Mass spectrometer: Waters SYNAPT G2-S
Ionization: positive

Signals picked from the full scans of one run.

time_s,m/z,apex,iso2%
931,408.332,4.8e2,-
931,329.265,4.3e2,-
931,358.302,7.9e2,-
931,407.314,5.9e2,-
931,107.015,5.4e2,-
931,428.055,4.3e2,-
931,430.106,3.8e2,-
932,387.329,4.6e2,-
932,250.066,4.5e2,-
932,133.029,5.5e2,-
933,217.042,4.6e2,-
934,408.328,7.5e2,-
934,278.195,5.0e2,-
934,322.755,4.5e2,-
934,372.983,4.4e2,-
935,450.868,5.5e2,-
935,429.851,4.9e2,-
935,401.673,4.3e2,-
935,136.012,4.2e2,-
935,301.230,4.1e2,-
935,279.210,7.8e2,-
935,257.690,7.7e2,-
935,340.176,6.7e2,-
935,187.627,4.8e2,-
935,388.132,4.3e2,-
935,280.111,4.0e2,-
937,406.138,4.8e2,-
937,117.999,4.0e2,-
940,133.029,7.4e2,-
940,372.981,4.5e2,-
940,428.831,3.8e2,-
940,223.038,7.7e2,-
940,347.168,4.0e2,-
941,265.992,4.8e2,-
941,473.378,4.1e2,-
941,338.161,7.6e2,-
941,291.719,4.8e2,-
941,282.145,6.2e2,-
941,213.091,5.4e2,-
942,321.232,7.2e2,-
942,343.952,4.9e2,-
942,332.150,3.9e2,-
942,337.087,7.1e2,-
942,381.200,6.7e2,-
942,315.598,4.8e2,-
942,312.228,4.4e2,-
942,407.312,4.0e2,-
943,149.023,7.0e2,-
943,227.159,4.7e2,-
943,213.088,4.0e2,-
943,286.571,4.9e2,-
943,154.974,5.6e2,-
943,137.005,4.9e2,-
943,344.291,4.8e2,-
944,301.251,5.9e2,-
944,329.607,4.8e2,-
944,365.202,4.7e2,-
944,161.048,3.9e2,-
944,257.691,7.2e2,-
944,227.156,6.8e2,-
944,383.217,4.9e2,-
944,177.071,4.1e2,-
944,243.531,4.0e2,-
944,365.207,6.5e2,-
944,407.314,5.1e2,-
944,344.287,4.7e2,-
944,344.268,4.0e2,-
944,333.101,3.8e2,-
944,238.018,6.6e2,-
944,232.544,5.9e2,-
944,314.918,4.0e2,-
944,196.141,4.0e2,-
944,270.197,3.8e2,-
945,427.287,8.0e2,-
945,213.091,7.4e2,-
945,429.346,5.4e2,-
945,406.141,4.6e2,-
945,286.227,4.1e2,-
945,377.206,4.0e2,-
945,450.869,4.3e2,-
945,358.304,4.0e2,-
945,372.651,6.4e2,-
945,453.302,3.9e2,-
945,412.094,3.9e2,-
946,237.056,5.3e2,-
946,322.750,4.6e2,-
946,282.144,4.5e2,-
946,214.997,4.2e2,-
946,233.044,4.1e2,-
948,411.085,5.3e2,-
949,214.150,4.2e2,-
951,139.999,6.1e2,-
951,313.029,5.9e2,-
951,236.170,3.8e2,-
951,343.768,4.5e2,-
951,298.138,3.8e2,-
952,256.126,6.6e2,-
952,214.082,3.8e2,-
953,205.637,4.2e2,-
953,301.251,3.9e2,-
